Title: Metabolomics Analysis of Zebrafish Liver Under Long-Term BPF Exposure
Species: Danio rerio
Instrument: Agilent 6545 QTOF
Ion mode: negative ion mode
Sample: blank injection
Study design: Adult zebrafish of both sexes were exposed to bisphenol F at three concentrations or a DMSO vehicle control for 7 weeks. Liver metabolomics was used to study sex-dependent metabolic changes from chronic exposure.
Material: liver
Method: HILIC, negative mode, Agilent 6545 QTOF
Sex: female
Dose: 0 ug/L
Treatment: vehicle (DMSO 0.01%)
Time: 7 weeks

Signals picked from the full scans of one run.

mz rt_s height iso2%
556.3 76 7.1e4 -
91.0 76 8.7e3 -
540.3 76 3.8e3 -
452.3 76 3.2e3 -
580.3 76 3.1e3 -
599.3 76 2.5e3 -
617.3 76 2.3e3 -
409.2 76 2.0e3 -
103.0 76 1.9e3 -
129.1 76 1.8e3 -
237.1 76 1.6e3 -
517.3 76 5.5e2 -
75.0 76 4.6e2 -
514.3 77 2.0e4 -
547.3 77 1.5e3 -
238.1 77 9.8e2 -
101.1 77 4.9e2 -
89.0 78 1.5e3 -
139.0 78 6.7e2 -
84.0 79 2.6e3 -
169.1 79 7.1e2 -
229.1 79 6.4e2 -
184.1 79 5.9e2 -
310.9 80 1.5e3 -
154.9 80 1.4e3 -
208.9 80 1.4e3 -
135.9 80 1.2e3 -
406.9 80 1.1e3 -
215.0 80 7.3e2 -
210.9 80 6.5e2 -
175.0 80 6.2e2 -
484.9 80 5.0e2 -
474.8 81 4.6e3 26
370.9 81 7.4e2 -
137.9 81 6.9e2 -
163.0 81 5.9e2 -
343.1 81 5.3e2 -
188.1 81 5.1e2 -
473.8 82 1.1e3 -
413.9 82 8.4e2 -
414.9 83 3.8e3 21
396.9 83 2.9e3 -
492.9 83 8.8e2 -
215.0 83 5.6e2 -
510.9 83 5.0e2 -
534.8 83 4.7e2 -
395.9 84 7.4e2 -
783.2 84 4.8e2 -
705.3 85 5.0e3 16
105.9 85 6.6e2 -
398.9 85 5.9e2 -
560.9 88 1.1e3 -
397.9 88 8.0e2 -
125.9 88 5.6e2 -
562.9 90 5.3e2 -
518.8 92 1.1e3 -
123.9 92 7.8e2 -
174.0 92 5.8e2 -
109.0 93 9.1e2 -
428.8 93 7.2e2 -
426.8 94 7.9e2 -
485.1 98 7.9e2 -
337.9 99 9.8e3 29
440.9 99 1.2e3 -
157.1 99 5.1e2 -
173.0 100 9.3e3 -
336.9 100 9.3e3 -
517.9 100 5.0e2 -
439.9 100 4.9e2 -
866.6 101 2.3e3 26
232.9 101 1.7e3 -
297.2 101 1.1e3 -
205.9 101 9.3e2 -
762.5 101 7.5e2 -
311.2 102 2.2e3 -
325.2 102 2.0e3 -
820.6 102 1.8e3 -
883.5 102 1.5e3 -
339.2 102 9.4e2 -
203.9 102 9.3e2 -
885.5 102 9.1e2 -
101.0 102 8.6e2 -
136.0 102 8.4e2 -
213.1 102 7.8e2 -
881.5 102 7.1e2 -
293.2 102 6.8e2 -
260.9 102 6.7e2 -
199.0 103 1.7e3 -
276.9 103 1.7e3 -
154.9 103 1.5e3 -
790.5 103 7.6e2 -
171.0 103 7.0e2 -
818.6 103 4.5e2 -
834.5 104 9.5e2 -
168.1 104 5.7e2 -
265.1 104 5.6e2 -
258.9 105 6.1e3 -
380.9 105 1.2e3 -
312.2 105 5.3e2 -
114.9 107 6.3e3 -
116.9 107 2.9e3 -
257.9 107 1.3e3 -
198.0 107 5.1e2 -
249.0 108 9.6e4 -
166.1 108 7.6e3 -
113.0 108 1.3e3 -
531.3 109 1.6e5 4
705.3 109 9.2e3 16
498.3 109 1.3e3 -
183.0 109 8.7e2 -
827.2 109 8.6e2 -
742.4 109 8.5e2 -
529.3 110 1.2e3 -
134.0 110 1.0e3 -
556.3 111 2.9e4 -
228.0 111 5.0e3 -
237.1 111 3.6e3 -
238.1 111 2.9e3 -
582.3 111 2.4e3 -
248.1 111 2.1e3 -
242.0 111 2.0e3 -
524.3 111 1.8e3 -
129.0 111 1.7e3 -
194.9 111 1.1e3 -
241.1 111 7.2e2 -
91.0 112 8.9e3 -
547.3 112 4.6e3 -
599.3 112 3.2e3 -
617.3 112 3.0e3 -
597.3 112 2.6e3 -
101.1 112 1.9e3 -
97.0 112 1.7e3 -
115.1 112 1.6e3 -
106.0 112 5.1e2 -
157.1 112 5.0e2 -
514.3 113 7.2e4 4
123.9 113 4.9e2 -
275.6 115 1.7e3 -
224.1 115 8.1e2 -
117.0 115 5.6e2 -
411.1 115 5.1e2 -
556.4 116 2.3e3 -
730.3 116 1.1e3 -
121.0 116 7.9e2 -
81.0 119 5.1e2 -
134.0 120 3.5e3 -
280.1 122 1.1e3 -
672.3 123 1.1e3 -
95.0 124 5.4e4 -
498.3 124 2.5e3 -
234.1 130 3.8e3 -
145.0 131 1.5e3 -
408.0 131 1.1e3 -
397.9 132 8.9e2 -
475.8 133 1.6e3 -
115.1 133 6.6e2 -
227.1 134 4.8e2 -
111.0 135 1.8e3 -
231.6 135 7.7e2 -
111.0 135 6.8e2 -
83.0 136 1.1e3 -
87.0 136 7.3e2 -
370.9 136 5.4e2 -
474.8 137 4.6e3 -
456.8 138 4.9e2 -
77.0 139 2.5e3 -
208.9 139 1.1e3 -
175.0 139 4.9e2 -
338.9 140 1.6e3 -
157.1 140 5.0e2 -
185.0 142 6.6e2 -
210.0 143 9.4e2 -
492.9 143 8.9e2 -
413.9 143 8.6e2 -
395.9 143 7.8e2 -
210.9 143 5.1e2 -
336.9 144 1.1e4 -
115.1 144 6.9e2 -
414.9 145 4.0e3 -
510.9 146 4.7e2 -
476.8 147 1.2e3 -
103.0 148 9.6e2 -
519.8 148 5.6e2 -
396.9 149 3.1e3 -
439.9 150 5.4e2 -
518.9 151 1.5e3 -
416.9 153 7.9e2 -
473.8 154 1.0e3 -
335.9 155 2.2e3 -
596.8 157 5.7e2 -
143.1 159 5.8e2 -
189.0 161 5.0e2 -
195.0 162 4.6e2 -
236.0 166 1.1e3 -
256.2 167 6.0e2 -
75.0 167 5.5e2 -
134.0 170 2.8e3 -
448.0 170 8.8e2 -
157.1 171 5.2e2 -
357.1 171 4.5e2 -
115.1 174 6.3e2 -
143.1 175 5.7e2 -
89.0 179 1.5e3 -
91.0 179 1.2e3 -
395.0 179 6.7e2 -
221.0 180 2.5e3 -
117.0 180 1.5e3 -
263.0 180 1.3e3 -
166.0 183 3.6e3 -
517.9 186 7.1e2 -
115.1 188 6.6e2 -
166.1 190 2.4e3 -
111.0 191 4.7e2 -
87.0 193 5.9e2 -
157.1 193 4.8e2 -
210.0 196 7.0e3 5
196.0 197 2.9e3 -
157.1 200 4.8e2 -
103.0 200 4.8e2 -
197.0 203 4.6e2 -
89.0 207 4.8e3 -
218.1 210 2.5e3 -
392.1 210 1.2e3 -
101.0 213 4.6e2 -
398.9 214 6.4e2 -
351.0 214 4.9e2 -
87.0 216 4.9e2 -
177.0 217 1.2e3 -
169.0 218 2.4e3 -
143.1 218 5.2e2 -
145.0 220 9.0e2 -
160.1 221 8.6e2 -
115.1 221 5.7e2 -
256.2 223 4.8e2 -
152.0 229 3.9e3 -
227.0 230 1.1e3 -
143.1 230 4.6e2 -
163.0 231 7.9e2 -
111.0 231 4.6e2 -
373.0 232 1.6e3 -
137.9 232 8.4e2 -
355.0 232 6.1e2 -
113.0 232 5.5e2 -
216.1 232 5.3e2 -
173.0 233 7.8e2 -
135.9 234 1.9e3 -
164.1 234 1.1e3 -
129.0 234 9.4e2 -
338.0 234 7.0e2 -
99.0 236 7.8e2 -
546.9 238 8.9e2 -
269.1 239 5.1e2 -
178.1 244 6.4e3 -
116.1 244 3.0e3 -
162.1 244 6.7e2 -
91.0 245 3.1e3 -
169.1 245 8.6e2 -
343.1 245 6.2e2 -
130.1 249 6.1e3 -
267.1 249 4.4e3 -
304.1 249 2.8e3 -
449.0 249 1.8e3 -
135.0 250 2.8e3 -
623.0 250 4.7e2 -
160.1 251 9.3e2 -
202.1 251 5.8e2 -
158.1 252 7.8e2 -
126.0 262 1.2e3 -
126.0 266 1.3e3 -
300.0 268 7.3e2 -
317.0 269 9.6e2 -
343.1 273 5.0e2 -
91.0 274 1.9e3 -
376.9 274 1.6e3 -
141.0 274 8.1e2 -
238.1 274 5.9e2 -
203.0 275 4.7e2 -
125.0 276 8.8e4 3
299.0 276 5.6e3 -
128.0 276 4.5e3 -
302.0 276 1.5e3 -
80.0 276 1.4e3 -
196.1 276 1.0e3 -
301.0 276 6.8e2 -
189.0 277 7.0e3 -
315.0 278 1.0e3 -
138.0 278 8.8e2 -
144.0 278 6.8e2 -
148.0 278 5.0e2 -
146.0 279 1.7e3 -
209.0 279 4.8e2 -
322.0 279 4.6e2 -
179.1 280 1.0e3 -
203.1 280 6.7e2 -
187.1 281 1.1e3 -
87.0 281 4.7e2 -
135.9 282 1.8e3 -
416.9 282 7.4e2 -
517.9 282 5.7e2 -
325.2 282 4.6e2 -
518.8 283 1.0e3 -
473.8 283 1.0e3 -
440.9 283 7.5e2 -
202.1 283 6.7e2 -
510.9 283 5.1e2 -
174.9 283 4.6e2 -
552.8 283 4.6e2 -
272.9 287 1.6e3 -
330.9 287 1.2e3 -
80.9 288 9.9e3 -
78.9 288 7.9e3 -
252.9 288 5.6e3 -
254.9 288 5.5e3 6
270.9 288 1.7e3 -
332.9 288 1.4e3 -
140.9 288 5.9e2 -
143.0 288 5.0e2 -
171.0 289 1.0e3 -
366.1 292 5.0e2 -
370.9 293 6.1e2 -
474.8 294 4.7e3 25
414.9 294 4.0e3 -
396.9 294 2.9e3 19
552.8 294 4.7e2 -
310.9 295 1.0e3 -
153.0 295 9.2e2 -
492.9 295 8.7e2 28
413.9 295 8.6e2 -
292.9 295 8.0e2 -
395.9 295 7.1e2 -
596.8 295 5.8e2 -
327.0 295 5.3e2 -
135.9 296 2.2e3 -
290.0 296 1.0e3 -
215.1 296 7.1e2 -
116.1 297 2.6e3 -
311.2 297 4.8e2 -
288.0 299 6.6e2 -
115.1 299 5.6e2 -
114.1 300 2.4e3 -
163.0 300 8.1e2 -
171.1 301 1.2e3 -
282.1 302 6.6e2 -
99.0 304 1.7e3 -
131.0 304 9.2e2 -
330.9 304 5.1e2 -
134.9 304 4.9e2 -
97.0 305 5.4e3 -
125.9 305 5.0e2 -
208.9 306 1.7e4 -
210.9 306 6.8e3 6
312.9 306 8.2e2 -
123.9 306 6.3e2 -
138.0 306 4.8e2 -
229.0 307 1.0e3 -
288.9 307 1.0e3 -
211.9 307 6.6e2 -
272.9 307 6.5e2 -
346.9 307 6.0e2 -
348.9 307 5.8e2 -
286.9 308 2.2e3 -
227.0 309 2.8e3 -
135.0 315 1.4e3 -
518.9 316 9.8e2 -
310.1 318 1.4e3 -
476.8 318 1.2e3 -
163.0 318 8.2e2 -
510.9 318 5.6e2 -
440.9 319 6.9e2 -
517.9 319 5.3e2 -
237.1 319 4.6e2 -
339.9 322 6.1e2 -
292.9 323 1.1e3 -
180.1 323 9.5e2 -
354.0 324 7.3e2 -
91.0 325 2.2e3 -
492.9 325 1.1e3 -
395.9 325 8.3e2 -
311.2 325 4.7e2 -
415.9 326 1.3e3 -
473.8 326 1.2e3 -
398.9 326 7.1e2 -
406.9 326 5.8e2 -
474.8 327 5.4e3 -
335.9 327 1.7e3 -
413.9 327 1.1e3 -
137.9 327 9.7e2 -
534.8 327 4.8e2 -
336.9 328 8.5e3 14
370.9 328 7.5e2 -
570.8 328 5.2e2 -
414.9 329 4.4e3 -
396.9 329 3.2e3 -
232.9 329 2.2e3 -
165.0 329 1.8e3 -
310.9 329 1.4e3 -
416.9 329 9.3e2 -
588.8 329 4.9e2 -
97.0 330 1.2e3 -
280.1 330 1.0e3 -
